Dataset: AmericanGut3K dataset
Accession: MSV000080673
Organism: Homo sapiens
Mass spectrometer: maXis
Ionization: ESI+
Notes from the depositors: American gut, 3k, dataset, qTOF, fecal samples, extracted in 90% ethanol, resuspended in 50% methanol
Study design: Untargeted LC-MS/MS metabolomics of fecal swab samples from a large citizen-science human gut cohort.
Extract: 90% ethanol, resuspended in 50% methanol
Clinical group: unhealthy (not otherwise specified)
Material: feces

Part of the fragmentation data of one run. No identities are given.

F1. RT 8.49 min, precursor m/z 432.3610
mz <- c(81.070, 98.983, 110.101, 116.995, 134.086, 161.120, 162.972, 163.153, 165.127, 173.095, 177.086, 177.158, 179.001, 181.982, 189.093, 191.109, 192.106, 201.123, 231.136, 294.201, 305.293, 371.744, 389.340, 411.366, 414.299, 414.353, 416.275, 432.356)
intensity <- c(8, 100, 14, 8, 13, 9, 17, 11, 13, 13, 9, 9, 22, 8, 18, 68, 9, 22, 9, 8, 15, 12, 10, 11, 9, 13, 13, 87)

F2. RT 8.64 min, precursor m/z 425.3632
mz <- c(99.077, 105.069, 107.085, 111.045, 145.033, 197.126, 205.192, 211.138, 219.173, 219.206, 239.150, 239.180, 281.242, 281.352, 297.225, 363.338, 376.299, 379.262, 379.301, 383.303, 383.362, 389.403, 405.220, 407.293, 417.397, 423.310, 423.378, 425.359)
intensity <- c(4, 3, 3, 4, 3, 2, 4, 3, 2, 2, 5, 2, 3, 4, 3, 2, 2, 3, 2, 2, 3, 2, 4, 4, 2, 2, 7, 100)

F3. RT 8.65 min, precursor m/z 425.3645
mz <- c(97.101, 121.100, 131.081, 147.120, 149.133, 161.136, 165.089, 175.072, 176.153, 189.161, 219.136, 219.169, 225.169, 233.224, 241.158, 265.100, 289.145, 299.283, 311.317, 320.287, 320.864, 343.302, 378.201, 405.384, 406.385, 408.339, 423.349, 423.809)
intensity <- c(100, 60, 63, 49, 57, 80, 91, 83, 51, 80, 63, 80, 60, 66, 60, 57, 63, 63, 91, 66, 86, 66, 69, 80, 74, 89, 51, 77)

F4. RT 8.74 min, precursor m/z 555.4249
mz <- c(83.084, 87.046, 133.090, 159.118, 173.138, 193.198, 207.137, 223.061, 235.172, 237.194, 243.118, 255.196, 271.263, 287.159, 290.308, 291.181, 297.242, 299.261, 299.287, 303.306, 311.302, 328.174, 357.281, 405.292, 439.315, 495.414, 521.438, 555.423)
intensity <- c(6, 5, 6, 3, 3, 4, 2, 3, 2, 3, 2, 4, 3, 4, 4, 3, 3, 3, 3, 4, 3, 3, 3, 3, 3, 3, 3, 100)

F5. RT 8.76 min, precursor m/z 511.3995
mz <- c(89.058, 97.104, 109.102, 124.042, 133.083, 137.130, 163.148, 205.105, 222.225, 244.232, 245.112, 255.234, 256.270, 262.159, 284.189, 333.205, 375.213, 385.328, 417.308, 439.900, 450.373, 467.393, 494.477, 508.417, 509.379, 509.463, 509.845, 511.399)
intensity <- c(6, 6, 5, 5, 5, 4, 3, 3, 3, 4, 3, 4, 5, 4, 6, 4, 4, 3, 3, 5, 5, 4, 4, 4, 4, 4, 8, 100)

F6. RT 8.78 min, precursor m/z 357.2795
mz <- c(82.072, 116.079, 123.087, 125.098, 147.120, 149.139, 155.182, 159.125, 162.133, 175.154, 201.166, 209.158, 215.177, 216.179, 227.191, 229.164, 235.170, 241.251, 247.172, 261.184, 262.176, 263.208, 310.316, 340.274, 355.269, 355.306, 355.379, 357.277)
intensity <- c(7, 7, 7, 6, 21, 8, 8, 9, 6, 16, 11, 11, 16, 14, 7, 10, 8, 6, 6, 23, 8, 8, 7, 7, 16, 8, 13, 100)

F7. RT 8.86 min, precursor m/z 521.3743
mz <- c(81.068, 87.044, 101.071, 109.101, 151.956, 185.156, 191.908, 197.076, 205.105, 233.197, 241.095, 264.029, 296.334, 335.219, 345.978, 348.183, 349.275, 358.062, 375.186, 399.393, 418.934, 459.353, 461.355, 505.437, 518.262, 519.356, 519.397, 521.381)
intensity <- c(10, 9, 10, 17, 10, 9, 13, 8, 8, 8, 9, 7, 7, 11, 11, 7, 8, 9, 10, 8, 10, 13, 14, 10, 8, 8, 19, 100)

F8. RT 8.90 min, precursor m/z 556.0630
mz <- c(83.087, 87.045, 117.091, 121.109, 128.074, 129.090, 134.087, 145.105, 161.129, 175.139, 179.175, 223.066, 233.170, 235.181, 258.255, 303.232, 305.247, 321.315, 329.268, 349.258, 355.276, 366.172, 407.312, 473.345, 496.256, 521.428, 553.405, 554.422)
intensity <- c(9, 20, 25, 9, 13, 8, 7, 10, 8, 11, 14, 7, 10, 8, 8, 9, 9, 8, 11, 9, 10, 11, 10, 9, 8, 8, 100, 52)

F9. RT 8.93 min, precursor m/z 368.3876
mz <- c(129.069, 133.089, 171.110, 184.074, 187.148, 192.071, 193.082, 197.088, 199.086, 202.087, 212.113, 226.118, 240.139, 261.146, 262.126, 263.120, 288.110, 306.104, 307.135, 349.141, 352.146, 353.413, 366.379, 368.393)
intensity <- c(9, 7, 8, 7, 10, 8, 5, 10, 8, 9, 6, 9, 6, 10, 7, 6, 5, 7, 8, 6, 10, 8, 9, 100)

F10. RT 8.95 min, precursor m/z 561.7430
mz <- c(81.032, 97.101, 99.078, 117.089, 124.086, 133.086, 147.071, 175.137, 190.078, 216.886, 238.239, 249.257, 261.244, 281.300, 282.276, 289.247, 297.294, 299.318, 310.308, 311.305, 327.310, 358.317, 418.787, 469.334, 541.461, 558.452, 559.378, 559.473)
intensity <- c(14, 13, 8, 10, 10, 10, 10, 22, 8, 9, 10, 10, 9, 23, 37, 16, 10, 8, 53, 9, 9, 10, 10, 8, 20, 13, 38, 100)

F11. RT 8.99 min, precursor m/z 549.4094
mz <- c(87.048, 108.084, 115.071, 117.092, 123.113, 133.068, 133.085, 147.109, 166.125, 175.103, 175.131, 214.223, 218.190, 221.218, 258.157, 262.244, 265.180, 278.288, 282.272, 283.951, 296.280, 349.382, 465.300, 476.004, 528.476, 546.466, 547.474, 549.414)
intensity <- c(7, 6, 6, 40, 6, 7, 17, 7, 8, 6, 14, 7, 7, 6, 7, 7, 7, 7, 12, 7, 8, 6, 10, 7, 7, 7, 7, 100)

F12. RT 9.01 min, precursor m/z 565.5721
mz <- c(117.092, 123.118, 133.092, 144.079, 175.131, 181.195, 216.142, 248.164, 264.191, 281.295, 282.279, 283.282, 299.306, 304.298, 306.206, 309.328, 310.271, 310.314, 311.307, 327.337, 330.724, 347.243, 438.805, 525.327, 548.510, 562.497, 563.495, 565.568)
intensity <- c(16, 6, 9, 9, 17, 5, 7, 7, 6, 7, 75, 11, 13, 6, 7, 12, 6, 100, 9, 8, 8, 7, 9, 6, 7, 6, 14, 80)

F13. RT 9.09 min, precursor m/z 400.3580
mz <- c(83.093, 85.102, 101.101, 117.071, 127.163, 133.084, 137.098, 143.010, 175.073, 199.070, 200.075, 201.073, 226.090, 250.258, 267.272, 270.274, 279.214, 299.160, 300.163, 306.272, 358.357, 380.334, 381.353, 398.361, 400.360)
intensity <- c(11, 9, 11, 32, 10, 13, 14, 11, 6, 16, 7, 7, 11, 9, 25, 9, 5, 64, 11, 14, 10, 5, 6, 31, 100)

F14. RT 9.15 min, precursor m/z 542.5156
mz <- c(83.085, 86.022, 95.087, 99.079, 119.088, 137.128, 139.152, 145.053, 181.157, 201.165, 229.216, 252.271, 253.277, 254.250, 256.265, 270.279, 284.254, 288.315, 327.193, 332.265, 347.376, 506.502, 524.503, 525.515, 526.555, 539.427, 540.392, 542.512)
intensity <- c(9, 7, 6, 7, 7, 7, 8, 7, 8, 7, 7, 26, 9, 7, 11, 31, 9, 7, 8, 9, 16, 15, 55, 25, 7, 17, 9, 100)

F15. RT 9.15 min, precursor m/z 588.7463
mz <- c(81.032, 81.072, 99.082, 117.090, 125.138, 139.113, 175.124, 181.191, 186.124, 197.154, 215.147, 233.175, 235.180, 248.163, 265.173, 311.299, 313.195, 336.294, 347.179, 352.260, 367.280, 419.120, 470.360, 550.764, 585.453, 585.510, 586.048, 586.484)
intensity <- c(60, 42, 82, 100, 35, 34, 41, 33, 39, 38, 36, 89, 37, 83, 33, 36, 42, 45, 37, 35, 67, 32, 36, 35, 49, 69, 51, 49)

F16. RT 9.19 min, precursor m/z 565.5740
mz <- c(131.096, 281.295, 282.279, 283.284, 299.310, 300.312, 309.327, 310.312, 311.315, 312.315, 312.345, 327.333, 328.337, 532.501, 546.499, 562.492, 563.384, 565.568)
intensity <- c(2, 20, 100, 27, 24, 9, 12, 100, 27, 3, 2, 17, 2, 3, 2, 4, 5, 95)

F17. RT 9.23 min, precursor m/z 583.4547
mz <- c(87.080, 117.071, 117.093, 156.117, 173.136, 187.124, 237.185, 262.193, 263.247, 271.183, 273.192, 281.247, 315.007, 342.225, 429.297, 459.411, 469.367, 536.526, 558.024, 562.498, 563.355, 564.510, 573.946, 579.342, 580.536, 581.360, 581.436, 583.454)
intensity <- c(3, 3, 11, 3, 4, 4, 3, 3, 3, 5, 3, 4, 3, 3, 3, 3, 3, 3, 6, 4, 3, 4, 4, 3, 6, 5, 100, 81)

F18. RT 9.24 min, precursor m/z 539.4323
mz <- c(113.068, 145.101, 156.101, 160.076, 193.194, 226.250, 252.264, 254.248, 264.268, 271.278, 272.910, 280.242, 282.278, 283.284, 284.299, 285.277, 299.278, 299.304, 335.228, 368.344, 477.280, 522.502, 523.505, 525.495, 536.584, 537.467, 537.535, 539.426)
intensity <- c(6, 7, 6, 5, 5, 7, 8, 14, 5, 5, 5, 5, 38, 12, 13, 5, 9, 9, 7, 5, 7, 5, 5, 7, 6, 7, 19, 100)

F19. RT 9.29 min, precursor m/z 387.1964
mz <- c(109.099, 146.062, 163.150, 190.173, 237.165, 263.134, 283.158, 299.150, 326.168, 339.343, 341.134, 371.229, 384.336, 384.378, 385.206, 385.252, 385.304)
intensity <- c(12, 16, 14, 10, 10, 15, 15, 12, 19, 12, 8, 10, 16, 18, 16, 100, 8)

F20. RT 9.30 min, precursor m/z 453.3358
mz <- c(89.060, 98.984, 157.122, 174.134, 181.101, 183.054, 187.037, 187.191, 188.039, 199.136, 205.042, 216.104, 224.098, 227.206, 239.155, 254.250, 267.166, 327.191, 327.337, 353.284, 371.164, 434.177, 435.357, 450.245, 450.366, 451.082, 451.218, 453.333)
intensity <- c(2, 13, 2, 2, 2, 5, 86, 2, 5, 2, 2, 4, 3, 3, 5, 3, 4, 3, 3, 2, 3, 4, 7, 2, 5, 2, 3, 100)

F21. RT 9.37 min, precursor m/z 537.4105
mz <- c(87.049, 114.092, 147.115, 173.122, 255.231, 256.258, 267.169, 282.140, 282.247, 282.284, 283.250, 283.286, 296.255, 298.270, 309.204, 311.291, 327.203, 355.315, 475.404, 481.284, 520.429, 524.403, 534.324, 534.441, 534.561, 535.267, 535.346, 537.409)
intensity <- c(7, 6, 4, 8, 11, 5, 4, 4, 4, 28, 5, 7, 7, 3, 6, 4, 4, 7, 3, 6, 7, 5, 3, 4, 5, 5, 3, 100)

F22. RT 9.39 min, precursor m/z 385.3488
mz <- c(109.063, 109.104, 110.069, 173.130, 176.042, 177.164, 205.165, 231.169, 242.204, 245.190, 259.240, 328.304, 338.317, 338.348, 339.351, 341.196, 366.332, 367.168, 367.232, 367.323, 368.173, 371.230, 379.073, 382.333, 382.445, 383.206, 383.274, 385.350)
intensity <- c(24, 11, 11, 9, 9, 13, 13, 7, 7, 6, 9, 8, 6, 18, 16, 49, 7, 7, 6, 6, 8, 17, 7, 8, 13, 11, 17, 100)

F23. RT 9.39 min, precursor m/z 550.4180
mz <- c(101.060, 109.064, 115.074, 119.085, 121.101, 128.063, 133.100, 145.102, 146.089, 153.122, 159.119, 168.089, 173.135, 180.087, 183.115, 191.145, 215.144, 258.164, 309.958, 334.219, 342.219, 347.293, 355.064, 366.057, 509.394, 533.271, 547.335, 550.418)
intensity <- c(30, 30, 34, 56, 30, 44, 38, 35, 27, 27, 51, 37, 51, 29, 31, 32, 39, 46, 36, 34, 31, 36, 27, 33, 31, 27, 46, 100)

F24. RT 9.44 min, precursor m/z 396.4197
mz <- c(83.093, 109.066, 157.083, 157.104, 187.145, 199.077, 227.197, 231.173, 299.112, 299.166, 351.233, 394.214, 394.306, 394.403, 396.418)
intensity <- c(8, 16, 10, 4, 7, 6, 11, 6, 5, 12, 4, 10, 5, 5, 100)

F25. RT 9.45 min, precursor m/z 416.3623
mz <- c(77.040, 99.078, 111.124, 119.084, 135.116, 137.133, 138.065, 149.129, 150.066, 151.075, 152.083, 166.089, 172.087, 179.104, 190.103, 191.105, 195.140, 198.111, 205.121, 231.212, 323.203, 339.043, 414.277, 414.373, 416.364)
intensity <- c(11, 9, 10, 7, 5, 6, 11, 7, 7, 46, 12, 13, 6, 9, 6, 44, 8, 7, 16, 6, 6, 8, 10, 18, 100)

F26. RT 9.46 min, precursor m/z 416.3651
mz <- c(95.086, 97.104, 119.089, 123.080, 125.098, 145.098, 148.121, 150.068, 151.075, 152.081, 161.094, 171.115, 173.096, 177.089, 184.111, 191.108, 192.112, 200.167, 200.861, 201.163, 205.124, 259.200, 289.211, 294.043, 328.290, 414.382, 414.408, 416.367)
intensity <- c(4, 7, 8, 7, 4, 5, 5, 10, 95, 32, 5, 5, 5, 12, 6, 24, 8, 4, 5, 4, 13, 4, 4, 5, 5, 8, 8, 100)

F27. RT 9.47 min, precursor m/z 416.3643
mz <- c(79.969, 119.086, 123.081, 123.112, 135.083, 136.040, 137.059, 150.068, 151.075, 152.079, 155.061, 164.114, 177.092, 188.114, 191.110, 192.109, 201.158, 205.122, 209.222, 234.266, 235.244, 311.180, 414.267, 414.291, 414.337, 414.374, 414.405, 416.369)
intensity <- c(4, 4, 7, 5, 3, 2, 2, 6, 37, 2, 2, 2, 8, 2, 5, 2, 2, 4, 2, 2, 2, 2, 2, 3, 3, 10, 4, 100)

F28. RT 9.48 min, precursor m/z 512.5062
mz <- c(83.089, 87.043, 89.058, 128.072, 130.068, 133.088, 166.089, 177.112, 183.207, 237.114, 242.250, 252.267, 256.268, 270.277, 271.282, 273.241, 283.171, 288.293, 465.382, 469.436, 494.494, 495.503, 496.530, 509.405, 510.369, 510.407, 510.447, 512.508)
intensity <- c(10, 18, 8, 9, 8, 14, 18, 8, 8, 11, 31, 21, 13, 43, 11, 9, 9, 8, 8, 8, 92, 33, 9, 9, 12, 11, 9, 100)

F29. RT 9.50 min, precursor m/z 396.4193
mz <- c(87.046, 93.071, 101.095, 131.038, 144.138, 159.066, 170.097, 195.123, 199.073, 221.060, 273.213, 299.160, 299.215, 319.134, 353.252, 396.423)
intensity <- c(5, 4, 20, 6, 4, 5, 6, 15, 11, 5, 5, 4, 5, 5, 4, 100)

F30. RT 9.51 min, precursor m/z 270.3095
mz <- c(97.103, 101.058, 149.134, 160.123)
intensity <- c(100, 76, 63, 68)

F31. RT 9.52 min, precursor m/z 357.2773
mz <- c(82.077, 85.065, 131.087, 131.123, 135.114, 137.130, 145.104, 147.113, 159.122, 161.107, 161.135, 163.147, 181.118, 195.142, 201.164, 202.166, 205.110, 221.155, 227.126, 233.155, 261.187, 263.196, 275.204, 281.313, 341.226, 355.247, 355.279, 357.277)
intensity <- c(8, 7, 7, 7, 6, 7, 6, 10, 10, 7, 9, 13, 8, 13, 10, 7, 6, 7, 7, 8, 7, 10, 11, 6, 7, 12, 17, 100)

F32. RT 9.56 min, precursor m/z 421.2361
mz <- c(89.058, 113.130, 133.089, 141.091, 158.077, 195.127, 221.045, 223.126, 239.134, 269.219, 273.183, 301.165, 319.714, 322.137, 377.322, 378.330, 390.861, 405.318, 405.369, 407.337, 419.265, 419.362, 421.234)
intensity <- c(7, 9, 8, 7, 7, 18, 13, 7, 6, 11, 7, 6, 7, 5, 14, 6, 11, 12, 17, 9, 11, 8, 100)

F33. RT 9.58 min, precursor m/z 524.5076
mz <- c(117.054, 133.087, 218.121, 242.248, 252.267, 264.267, 265.274, 268.299, 282.242, 282.283, 311.294, 327.209, 439.397, 462.687, 463.293, 476.405, 478.314, 480.325, 481.335, 485.378, 504.469, 506.494, 507.516, 509.409, 521.327, 521.405, 522.420, 522.594)
intensity <- c(7, 8, 7, 11, 7, 100, 12, 6, 4, 11, 9, 4, 5, 8, 6, 5, 4, 7, 5, 4, 5, 34, 4, 26, 7, 5, 6, 12)

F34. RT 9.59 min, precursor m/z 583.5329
mz <- c(101.089, 129.095, 133.099, 135.115, 143.110, 147.071, 151.152, 177.130, 211.133, 247.248, 265.252, 266.257, 281.239, 283.262, 283.351, 284.266, 299.249, 318.250, 343.257, 416.262, 447.427, 454.387, 530.498, 565.519, 566.471, 581.287, 581.389, 581.434)
intensity <- c(7, 11, 18, 7, 12, 7, 7, 10, 7, 12, 60, 25, 9, 100, 8, 19, 14, 7, 8, 7, 7, 7, 7, 11, 9, 11, 15, 15)

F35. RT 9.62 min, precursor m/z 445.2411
mz <- c(81.064, 136.122, 149.133, 165.091, 166.102, 167.069, 183.062, 191.092, 191.181, 205.106, 289.288, 307.307, 357.193, 372.297, 399.243, 400.265, 402.387, 427.361, 443.142, 443.335, 445.237)
intensity <- c(5, 6, 4, 9, 8, 6, 4, 5, 4, 7, 4, 5, 5, 5, 13, 5, 4, 5, 3, 19, 100)

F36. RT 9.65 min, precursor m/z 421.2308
mz <- c(119.086, 120.966, 133.100, 146.984, 183.106, 183.212, 195.124, 217.075, 221.056, 223.127, 279.124, 295.226, 321.119, 378.288, 408.322, 419.184, 419.294, 419.319, 421.226)
intensity <- c(9, 5, 8, 12, 8, 6, 8, 6, 5, 15, 5, 7, 6, 5, 6, 7, 6, 6, 100)

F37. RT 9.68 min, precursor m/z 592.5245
mz <- c(78.011, 89.060, 157.099, 173.120, 179.111, 193.163, 202.125, 297.241, 305.188, 310.283, 310.316, 362.267, 379.379, 391.049, 415.382, 469.419, 507.291, 511.337, 518.495, 529.433, 543.347, 563.848, 589.404, 589.430, 590.333, 590.420, 590.554, 592.528)
intensity <- c(7, 7, 9, 7, 7, 5, 7, 8, 6, 8, 24, 8, 7, 6, 7, 6, 8, 6, 7, 9, 8, 8, 10, 16, 10, 8, 7, 100)

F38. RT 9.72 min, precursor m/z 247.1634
mz <- c(124.088, 125.089, 147.093, 148.085, 165.113, 199.095, 206.117, 247.165)
intensity <- c(100, 9, 3, 15, 5, 3, 4, 11)

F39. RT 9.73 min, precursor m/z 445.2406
mz <- c(85.102, 199.069, 203.097, 229.155, 231.181, 275.200, 283.152, 285.081, 287.226, 319.243, 333.251, 349.245, 363.330, 377.108, 385.157, 399.233, 427.363, 442.361, 443.291, 443.336, 443.442, 445.244)
intensity <- c(9, 5, 4, 6, 7, 5, 5, 6, 7, 4, 7, 7, 5, 9, 6, 8, 5, 5, 9, 29, 5, 100)

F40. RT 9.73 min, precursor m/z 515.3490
mz <- c(175.092, 191.182, 230.212, 231.209, 247.214, 279.827, 285.291, 311.164, 319.319, 368.294, 369.231, 372.821, 373.183, 443.845, 466.457, 471.360, 477.210, 500.356, 512.356, 512.508, 513.297, 513.459)
intensity <- c(78, 63, 63, 69, 81, 56, 72, 59, 50, 75, 63, 56, 75, 59, 94, 59, 81, 66, 84, 100, 66, 53)

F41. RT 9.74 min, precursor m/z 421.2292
mz <- c(99.045, 146.981, 177.106, 193.157, 195.117, 203.043, 221.060, 223.113, 261.112, 307.196, 321.145, 336.208, 377.309, 378.346, 379.308, 396.894, 406.451, 419.085, 419.397, 421.235)
intensity <- c(5, 6, 2, 4, 5, 3, 6, 15, 5, 3, 13, 4, 3, 5, 3, 3, 5, 4, 7, 100)

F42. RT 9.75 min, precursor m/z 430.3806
mz <- c(85.102, 97.099, 111.033, 137.079, 137.100, 149.098, 164.081, 165.052, 165.092, 166.094, 168.059, 177.123, 219.139, 261.191, 276.205, 290.229, 303.141, 317.244, 373.315, 385.202, 397.239, 411.368, 415.249, 427.310, 428.303, 428.409, 428.831, 430.376)
intensity <- c(14, 9, 11, 9, 9, 18, 9, 9, 100, 12, 9, 21, 22, 13, 10, 12, 11, 9, 11, 9, 8, 9, 15, 9, 24, 12, 9, 75)

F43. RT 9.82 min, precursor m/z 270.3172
mz <- c(213.877, 226.257, 270.316)
intensity <- c(9, 8, 100)

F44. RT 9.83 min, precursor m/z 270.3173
mz <- c(133.075, 270.315)
intensity <- c(6, 100)

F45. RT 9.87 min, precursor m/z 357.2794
mz <- c(81.070, 95.076, 99.037, 110.105, 118.052, 121.101, 124.118, 131.054, 133.103, 135.119, 147.119, 153.077, 153.091, 155.107, 181.121, 185.133, 190.127, 201.170, 212.110, 229.189, 230.063, 235.170, 237.192, 241.131, 275.199, 355.239, 355.286, 357.276)
intensity <- c(10, 5, 5, 5, 5, 11, 4, 6, 6, 5, 4, 5, 5, 5, 7, 4, 4, 4, 5, 4, 4, 4, 7, 5, 6, 12, 7, 100)

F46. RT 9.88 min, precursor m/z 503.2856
mz <- c(123.117, 131.064, 137.132, 229.096, 259.148, 322.126, 351.986, 355.322, 367.350, 446.464, 457.274, 458.322, 500.330, 501.345, 503.285)
intensity <- c(6, 7, 9, 9, 11, 7, 8, 6, 9, 7, 24, 10, 8, 12, 100)

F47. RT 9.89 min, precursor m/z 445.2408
mz <- c(117.046, 136.008, 138.112, 140.043, 149.088, 149.134, 174.091, 195.173, 263.194, 283.210, 299.156, 397.347, 399.235, 400.241, 428.346, 443.214, 443.326, 445.241)
intensity <- c(6, 14, 10, 6, 7, 6, 7, 8, 11, 10, 9, 9, 19, 8, 7, 7, 12, 100)

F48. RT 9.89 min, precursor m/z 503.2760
mz <- c(101.061, 247.168, 261.150, 399.237, 412.001, 422.958, 431.348, 457.273, 485.353, 500.479, 501.204, 501.370, 501.469, 503.282)
intensity <- c(6, 9, 6, 4, 6, 5, 6, 5, 5, 8, 6, 16, 9, 100)

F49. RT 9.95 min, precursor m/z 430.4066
mz <- c(85.103, 93.070, 111.119, 137.102, 139.150, 147.116, 149.018, 150.098, 150.136, 159.118, 163.111, 165.078, 179.105, 207.125, 221.130, 261.261, 277.189, 331.253, 412.389, 414.376, 415.233, 428.300, 430.402)
intensity <- c(9, 6, 7, 11, 13, 14, 7, 7, 12, 15, 5, 8, 9, 10, 5, 7, 8, 8, 5, 7, 23, 5, 100)

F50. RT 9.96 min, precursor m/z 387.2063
mz <- c(115.054, 140.069, 237.096, 253.111, 279.127, 290.251, 302.243, 341.183, 359.195, 371.230, 385.256)
intensity <- c(23, 33, 27, 27, 33, 30, 26, 30, 34, 61, 100)

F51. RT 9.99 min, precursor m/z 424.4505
mz <- c(137.059, 149.130, 161.067, 171.140, 177.077, 195.122, 213.163, 223.129, 228.235, 296.106, 306.278, 321.138, 322.153, 378.809, 383.361, 405.318, 407.347, 421.223, 422.238, 422.375, 422.432, 424.449)
intensity <- c(11, 8, 7, 8, 6, 15, 6, 7, 6, 11, 6, 16, 18, 12, 8, 7, 6, 7, 7, 7, 6, 100)
